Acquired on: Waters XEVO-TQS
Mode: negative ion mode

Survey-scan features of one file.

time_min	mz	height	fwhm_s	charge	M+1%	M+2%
0.26	140.969	4.0e6	34	-	-	-
0.40	264.913	4.4e6	42	-	-	-
0.40	289.944	4.0e6	37	-	-	-
0.44	287.319	4.2e6	53	-	-	-
0.48	339.493	4.1e6	32	-	-	-
0.48	264.081	4.0e6	92	-	-	-
0.53	185.977	4.0e6	69	-	-	-
0.57	158.703	1.0e7	53	-	-	-
0.57	158.960	8.7e6	74	-	-	-
0.57	158.768	7.7e6	69	-	-	-
0.57	159.216	5.5e6	66	-	-	-
0.62	159.088	8.0e6	71	-	-	-
0.62	158.896	8.0e6	76	-	-	-
0.62	289.368	4.3e6	61	-	-	-
0.66	158.511	5.7e6	63	-	-	-
0.66	168.691	4.3e6	66	-	-	-
0.66	156.783	4.1e6	32	-	-	-
0.70	158.832	8.8e6	69	-	-	-
0.70	158.447	4.8e6	55	-	-	-
0.70	238.985	4.2e6	103	-	-	-
0.70	157.039	3.9e6	79	-	-	-
0.79	159.152	7.4e6	66	-	-	-
0.79	159.280	4.4e6	53	-	-	-
0.79	311.390	3.8e6	82	-	-	-
0.84	238.089	4.3e6	42	-	-	-
0.88	244.107	1.8e7	55	-	-	-
0.88	243.979	1.8e7	79	-	-	-
0.88	243.659	1.7e7	76	-	-	-
0.88	244.171	1.4e7	74	-	-	-
0.88	237.897	4.0e6	55	-	-	-
0.92	243.467	1.2e7	76	-	-	-
0.92	118.945	4.2e6	82	-	-	-
0.92	263.761	4.0e6	79	-	-	-
0.97	243.787	1.9e7	71	-	-	-
0.97	243.915	1.8e7	79	-	-	-
0.97	243.339	8.4e6	32	-	-	-
0.97	263.889	4.3e6	82	-	-	-
0.97	263.568	4.1e6	34	-	-	-
0.97	136.296	3.8e6	97	-	-	-
1.01	243.723	1.8e7	79	-	-	-
1.01	243.595	1.7e7	63	-	-	-
1.01	244.043	1.6e7	92	-	-	-
1.01	243.531	1.6e7	63	-	-	-
1.01	116.769	1.2e7	79	-	-	-
1.05	116.512	7.6e6	69	-	-	-
1.05	117.281	6.6e6	55	-	-	-
1.05	245.387	6.2e6	66	-	-	-
1.05	382.895	3.9e6	61	-	-	-
1.05	218.051	3.8e6	55	-	-	-
1.10	61.835	2.6e7	90	-	-	-
1.10	61.771	2.5e7	90	-	-	-
1.10	117.089	1.3e7	71	-	-	-
1.10	244.235	9.8e6	74	-	-	-
1.10	158.575	6.5e6	79	-	-	-
1.14	243.851	2.2e7	42	-	-	-
1.14	116.576	1.0e7	71	-	-	-
1.14	117.217	8.9e6	82	-	-	-
1.14	157.103	4.1e6	34	-	-	-
1.14	178.614	4.1e6	18	-	-	-
1.14	245.323	3.9e6	42	-	-	-
1.14	338.725	3.9e6	37	-	-	-
1.14	156.975	3.8e6	92	-	-	-
1.19	116.897	1.6e7	76	-	-	-
1.19	116.704	1.3e7	76	-	-	-
1.19	117.153	1.1e7	74	-	-	-
1.19	61.451	7.9e6	37	-	-	-
1.19	168.755	4.2e6	50	-	-	-
1.19	289.816	3.9e6	45	-	-	-
1.23	117.025	1.2e7	79	-	-	-
1.27	116.833	1.4e7	69	-	-	-
1.27	116.961	1.3e7	84	-	-	-
1.32	200.894	5.2e6	50	-	-	-
1.32	244.299	4.3e6	95	-	-	-
1.36	62.027	3.0e7	87	-	-	-
1.36	61.899	2.8e7	90	-	-	-
1.36	62.155	2.7e7	92	-	-	-
1.36	61.515	1.8e7	90	-	-	-
1.36	116.640	1.1e7	79	-	-	-
1.36	240.842	5.2e6	103	-	-	-
1.36	311.326	4.7e6	50	-	-	-
1.41	116.448	6.7e6	79	-	-	-
1.41	141.097	4.1e6	21	-	-	-
1.41	220.868	4.0e6	47	-	-	-
1.45	174.965	4.3e6	37	-	-	-
1.45	383.023	3.9e6	37	-	-	-
1.49	119.073	4.6e6	92	-	-	-
1.49	119.009	4.6e6	87	-	-	-
1.49	238.921	4.4e6	90	-	-	-
1.49	240.778	3.9e6	100	-	-	-
1.49	236.104	3.9e6	21	-	-	-
1.54	243.403	1.2e7	18	-	-	-
1.54	200.829	4.8e6	92	-	-	-
1.54	196.668	4.7e6	16	-	-	-
1.54	140.969	4.7e6	47	-	-	-
1.54	217.987	4.7e6	45	-	-	-
1.54	219.972	4.6e6	74	-	-	-
1.54	141.033	4.2e6	58	-	-	-
1.54	220.164	4.1e6	47	-	-	-
1.54	174.837	4.0e6	34	-	-	-
1.58	219.779	4.3e6	37	-	-	-
1.58	175.093	4.0e6	34	-	-	-
1.58	219.843	3.9e6	74	-	-	-
1.58	197.244	3.8e6	37	-	-	-
1.58	62.347	3.8e6	90	-	-	-
1.63	219.907	5.2e6	55	-	-	-
1.63	220.100	4.9e6	69	-	-	-
1.63	172.916	4.8e6	29	-	-	-
1.63	137.896	4.6e6	21	-	-	-
1.63	221.252	4.3e6	21	-	-	-
1.63	197.052	4.1e6	47	-	-	-
1.63	137.768	4.0e6	37	-	-	-
1.67	174.901	4.5e6	40	-	-	-
1.67	220.932	4.2e6	55	-	-	-
1.67	196.924	4.1e6	34	-	-	-
1.67	375.085	4.0e6	21	-	-	-
1.67	219.715	3.8e6	50	-	-	-
1.71	217.475	5.2e6	63	-	-	-
1.71	137.832	4.4e6	58	-	-	-
1.71	219.075	4.1e6	24	-	-	-
1.71	200.637	3.9e6	58	-	-	-
1.71	157.167	3.9e6	32	-	-	-
1.71	172.596	3.8e6	37	-	-	-
1.76	220.036	4.9e6	76	-	-	-
1.76	118.817	4.5e6	95	-	-	-
1.76	173.044	4.4e6	34	-	-	-
2.28	114.656	4.0e6	69	-	-	-
2.59	115.168	5.2e6	24	-	-	-
2.68	115.040	5.3e6	29	-	-	-
2.68	126.052	4.1e6	24	-	-	-
2.72	123.619	5.1e6	18	-	-	-
2.72	115.104	4.7e6	34	-	-	-
2.72	123.683	4.2e6	21	-	-	-
2.72	123.939	4.1e6	37	-	-	-
2.72	123.875	4.1e6	32	-	-	-
2.77	232.519	5.4e6	21	-	-	-
2.77	233.160	4.5e6	24	-	-	-
2.77	125.796	4.3e6	21	-	-	-
2.77	125.924	4.1e6	37	-	-	-
2.77	123.555	3.9e6	13	-	-	-
2.86	140.649	7.1e6	26	-	-	-
2.86	132.646	4.1e6	18	-	-	-
2.90	234.760	7.3e6	18	-	-	-
2.90	232.775	6.1e6	32	-	-	-
2.90	232.647	5.9e6	24	-	-	-
2.90	232.903	5.2e6	26	-	-	-
2.90	232.583	5.0e6	29	-	-	-
2.90	234.824	4.9e6	34	-	-	-
2.90	232.711	4.9e6	29	-	-	-
2.90	233.224	4.8e6	24	-	-	-
2.94	141.161	9.8e6	32	-	-	-
2.94	140.905	9.2e6	26	-	-	-
2.94	141.225	7.6e6	32	-	-	-
2.94	141.289	7.5e6	26	-	-	-
2.94	233.096	5.7e6	24	-	-	-
2.94	232.839	5.2e6	18	-	-	-
2.94	134.823	3.9e6	21	-	-	-
2.99	140.841	9.5e6	32	-	-	-
2.99	141.033	8.8e6	32	-	-	-
2.99	233.031	6.6e6	26	-	-	-
2.99	140.585	5.4e6	29	-	-	-
2.99	232.967	5.0e6	29	-	-	-
2.99	140.521	4.5e6	29	-	-	-
2.99	235.144	4.1e6	26	-	-	-
3.03	141.353	4.2e6	18	-	-	-
3.07	140.713	8.8e6	26	-	-	-
3.07	140.969	8.7e6	29	-	-	-
3.07	141.097	8.7e6	29	-	-	-
3.07	140.777	8.1e6	26	-	-	-
3.21	164.978	2.1e7	11	-	-	-
3.21	165.042	1.6e7	11	-	-	-
3.21	164.850	1.5e7	11	-	-	-
3.21	164.914	1.4e7	11	-	-	-
3.21	165.106	1.3e7	11	-	-	-
3.21	164.786	1.3e7	11	-	-	-
3.21	164.722	1.2e7	11	-	-	-
3.21	164.593	1.2e7	11	-	-	-
3.21	165.170	1.1e7	11	-	-	-
3.21	164.658	1.1e7	11	-	-	-
3.21	165.234	1.1e7	11	-	-	-
3.21	164.529	1.0e7	13	-	-	-
3.21	165.362	5.7e6	13	-	-	-
3.21	120.930	5.3e6	11	-	-	-
3.21	121.058	4.0e6	11	-	-	-
3.21	120.866	3.9e6	11	-	-	-
3.25	165.298	7.6e6	13	-	-	-
3.25	121.122	5.8e6	13	-	-	-
3.25	121.186	4.5e6	16	-	-	-
3.25	120.674	4.3e6	13	-	-	-
3.25	120.802	4.2e6	13	-	-	-
3.82	97.049	3.3e7	8	-	-	-
3.82	96.793	3.0e7	8	-	-	-
3.82	96.921	2.7e7	8	-	-	-
3.82	97.113	2.6e7	8	-	-	-
3.82	96.601	2.5e7	13	-	-	-
3.82	96.665	2.4e7	13	-	-	-
3.82	97.177	2.2e7	8	-	-	-
3.82	97.241	1.9e7	16	-	-	-
3.82	174.965	9.3e6	16	-	-	-
3.82	174.709	8.4e6	13	-	-	-
3.82	174.645	6.7e6	11	-	-	-
3.82	175.029	6.2e6	16	-	-	-
3.82	174.837	5.7e6	18	-	-	-
3.82	175.093	5.5e6	21	-	-	-
3.82	174.773	5.3e6	13	-	-	-
3.82	194.812	5.2e6	13	-	-	-
3.82	194.876	5.1e6	16	-	-	-
3.82	174.517	5.1e6	21	-	-	-
3.87	320.736	8.0e6	16	-	-	-
3.87	318.623	6.7e6	13	-	-	-
3.87	320.800	6.5e6	8	-	-	-
3.87	314.462	6.4e6	8	-	-	-
3.87	320.672	6.2e6	13	-	-	-
3.87	317.663	5.9e6	13	-	-	-
3.87	317.727	5.3e6	11	-	-	-
3.87	318.880	5.3e6	13	-	-	-
3.87	314.398	4.9e6	16	-	-	-
3.87	318.752	4.8e6	11	-	-	-
3.91	240.586	6.7e6	29	-	-	-
3.91	240.778	6.6e6	40	-	-	-
3.91	241.162	5.9e6	21	-	-	-
3.91	238.665	5.2e6	29	-	-	-
3.91	236.809	4.4e6	16	-	-	-
3.91	242.954	4.2e6	21	-	-	-
3.95	240.906	8.4e6	18	-	-	-
3.95	240.970	8.0e6	21	-	-	-
3.95	241.034	7.6e6	18	-	-	-
3.95	240.842	7.4e6	29	-	-	-
3.95	237.897	7.1e6	16	-	-	-
3.95	238.473	5.5e6	18	-	-	-
3.95	239.049	5.3e6	21	-	-	-
3.95	239.113	5.1e6	21	-	-	-
3.95	242.442	4.9e6	11	-	-	-
3.95	234.632	4.8e6	26	-	-	-
3.95	234.504	4.7e6	13	-	-	-
3.95	234.440	4.7e6	16	-	-	-
3.95	237.961	4.6e6	18	-	-	-
3.95	237.705	4.5e6	16	-	-	-
3.95	238.025	4.5e6	24	-	-	-
3.95	240.394	4.2e6	29	-	-	-
3.95	238.409	4.1e6	18	-	-	-
3.95	242.890	4.1e6	21	-	-	-
3.95	238.345	4.0e6	18	-	-	-
3.95	242.698	4.0e6	37	-	-	-
3.95	236.937	3.9e6	37	-	-	-
3.95	243.147	3.8e6	16	-	-	-
4.00	240.714	8.5e6	18	-	-	-
4.00	241.098	7.6e6	18	-	-	-
4.00	238.857	5.9e6	21	-	-	-
4.00	237.833	5.9e6	16	-	-	-
4.00	234.760	5.9e6	16	-	-	-
4.00	234.568	5.7e6	18	-	-	-
4.00	242.634	5.7e6	13	-	-	-
4.00	234.824	5.5e6	21	-	-	-
4.00	238.793	5.3e6	26	-	-	-
4.00	238.729	5.3e6	21	-	-	-
4.00	240.458	5.2e6	29	-	-	-
4.00	238.985	5.2e6	24	-	-	-
4.00	237.641	5.1e6	21	-	-	-
4.00	235.144	5.1e6	16	-	-	-
4.00	236.617	4.8e6	24	-	-	-
4.00	234.888	4.6e6	21	-	-	-
4.00	238.089	4.4e6	18	-	-	-
4.00	236.681	4.3e6	16	-	-	-
4.00	235.080	4.0e6	16	-	-	-
4.00	239.946	4.0e6	24	-	-	-
4.00	242.762	3.9e6	18	-	-	-
4.04	240.650	6.3e6	34	-	-	-
4.04	234.696	6.1e6	18	-	-	-
4.04	240.522	5.8e6	34	-	-	-
4.04	237.769	4.4e6	24	-	-	-
4.04	237.513	4.4e6	26	-	-	-
4.04	237.577	4.3e6	26	-	-	-
4.04	238.153	4.2e6	16	-	-	-
4.04	239.882	4.0e6	24	-	-	-
4.04	234.952	3.9e6	21	-	-	-
4.08	238.921	7.0e6	26	-	-	-
4.08	238.601	5.0e6	32	-	-	-
4.96	94.936	4.4e6	16	-	-	-
4.96	94.872	4.1e6	11	-	-	-
4.96	172.724	4.0e6	76	-	-	-
5.09	172.852	4.9e6	63	-	-	-
5.18	172.916	3.9e6	69	-	-	-
5.31	200.894	5.1e6	11	-	-	-
5.45	172.788	4.2e6	13	-	-	-
5.67	95.064	3.8e6	24	-	-	-
5.84	174.901	4.9e6	26	-	-	-
5.89	216.450	8.0e6	26	-	-	-
5.93	216.963	2.7e7	40	-	-	-
5.93	216.835	2.6e7	32	-	-	-
5.93	217.027	2.4e7	34	-	-	-
5.93	217.155	2.4e7	34	-	-	-
5.93	216.771	2.3e7	34	-	-	-
5.93	216.642	2.0e7	29	-	-	-
5.93	216.707	2.0e7	37	-	-	-
5.93	216.514	1.1e7	34	-	-	-
5.93	175.029	3.8e6	26	-	-	-
5.97	216.899	2.2e7	37	-	-	-
5.97	216.578	1.6e7	34	-	-	-
5.97	217.347	1.0e7	29	-	-	-
6.02	217.091	2.8e7	32	-	-	-
6.02	217.219	1.9e7	34	-	-	-
6.02	217.283	1.6e7	32	-	-	-
6.02	217.411	5.7e6	32	-	-	-
6.02	216.386	4.0e6	21	-	-	-
7.69	172.788	4.0e6	13	-	-	-
12.34	172.852	4.3e6	21	-	-	-
12.60	95.128	3.8e6	11	-	-	-
14.80	172.916	4.0e6	40	-	-	-
14.89	339.301	1.0e7	8	-	-	-
14.89	339.365	9.2e6	8	-	-	-
14.89	325.281	9.1e6	11	-	-	-
14.89	325.089	7.2e6	13	-	-	-
14.89	283.414	6.9e6	13	-	-	-
14.89	282.902	6.4e6	8	-	-	-
14.89	325.409	6.2e6	11	-	-	-
14.89	282.838	5.9e6	13	-	-	-
14.89	283.350	5.3e6	11	-	-	-
14.89	324.897	5.0e6	8	-	-	-
14.93	283.158	6.5e6	16	-	-	-
14.93	283.094	5.8e6	8	-	-	-
15.02	95.256	4.2e6	16	-	-	-
15.02	95.128	3.9e6	37	-	-	-
15.06	94.744	4.6e6	13	-	-	-
15.06	94.936	4.5e6	32	-	-	-
15.19	172.852	4.0e6	26	-	-	-
15.24	94.872	5.1e6	32	-	-	-
16.38	95.128	1.3e7	29	-	-	-
16.38	94.616	9.9e6	32	-	-	-
16.38	119.073	9.5e6	47	-	-	-
16.38	76.753	9.3e6	21	-	-	-
16.38	95.256	8.7e6	24	-	-	-
16.38	119.201	8.2e6	42	-	-	-
16.38	118.753	7.3e6	40	-	-	-
16.38	76.497	5.6e6	29	-	-	-
16.38	77.265	4.1e6	29	-	-	-
16.42	94.808	1.4e7	24	-	-	-
16.42	173.044	1.3e7	32	-	-	-
16.42	172.724	1.3e7	42	-	-	-
16.42	94.744	1.2e7	29	-	-	-
16.42	95.192	1.1e7	29	-	-	-
16.42	94.680	1.0e7	34	-	-	-
16.42	77.009	1.0e7	26	-	-	-
16.42	197.180	1.0e7	40	-	-	-
16.42	94.552	9.5e6	24	-	-	-
16.42	118.945	8.7e6	34	-	-	-
16.42	172.468	8.2e6	29	-	-	-
16.42	119.009	8.1e6	47	-	-	-
16.42	118.881	7.9e6	40	-	-	-
16.42	154.734	7.8e6	53	-	-	-
16.42	197.244	7.8e6	45	-	-	-
16.42	119.265	7.4e6	24	-	-	-
16.42	118.817	7.2e6	45	-	-	-
16.42	118.689	6.8e6	26	-	-	-
16.42	94.488	5.9e6	24	-	-	-
16.42	196.540	5.5e6	53	-	-	-
16.42	118.561	4.8e6	53	-	-	-
16.42	172.404	4.8e6	53	-	-	-
16.42	154.414	4.1e6	26	-	-	-
16.47	172.980	1.5e7	37	-	-	-
16.47	94.872	1.5e7	21	-	-	-
16.47	172.916	1.4e7	40	-	-	-
16.47	95.064	1.4e7	29	-	-	-
16.47	172.852	1.4e7	40	-	-	-
16.47	172.596	1.4e7	40	-	-	-
16.47	94.936	1.3e7	26	-	-	-
16.47	172.788	1.3e7	37	-	-	-
16.47	95.000	1.3e7	26	-	-	-
16.47	172.660	1.3e7	29	-	-	-
16.47	173.108	1.1e7	42	-	-	-
16.47	173.172	1.1e7	42	-	-	-
16.47	196.988	1.0e7	92	-	-	-
16.47	76.625	1.0e7	18	-	-	-
16.47	197.052	1.0e7	69	-	-	-
16.47	154.798	9.5e6	34	-	-	-
16.47	77.073	9.4e6	24	-	-	-
16.47	196.924	9.2e6	150	-	-	-
16.47	154.670	8.5e6	37	-	-	-
16.47	173.236	7.7e6	40	-	-	-
16.47	76.689	7.6e6	26	-	-	-
16.47	154.542	6.5e6	29	-	-	-
16.47	196.604	6.4e6	69	-	-	-
16.47	95.320	5.2e6	45	-	-	-
16.47	234.824	5.1e6	84	-	-	-
16.47	233.352	5.0e6	58	-	-	-
16.47	155.310	4.9e6	8	-	-	-
16.47	173.300	4.8e6	76	-	-	-
16.47	220.868	4.2e6	26	-	-	-
16.51	154.926	1.3e7	37	-	-	-
16.51	76.945	1.0e7	32	-	-	-
16.51	76.881	9.8e6	24	-	-	-
16.51	76.817	9.6e6	26	-	-	-
16.51	155.054	9.1e6	40	-	-	-
16.51	155.118	8.8e6	53	-	-	-
16.51	196.732	8.1e6	61	-	-	-
16.51	76.561	7.6e6	29	-	-	-
16.51	77.201	7.3e6	24	-	-	-
16.51	155.182	6.6e6	82	-	-	-
16.51	197.308	5.2e6	63	-	-	-
16.51	118.625	4.8e6	140	-	-	-
16.51	310.557	4.6e6	32	-	-	-
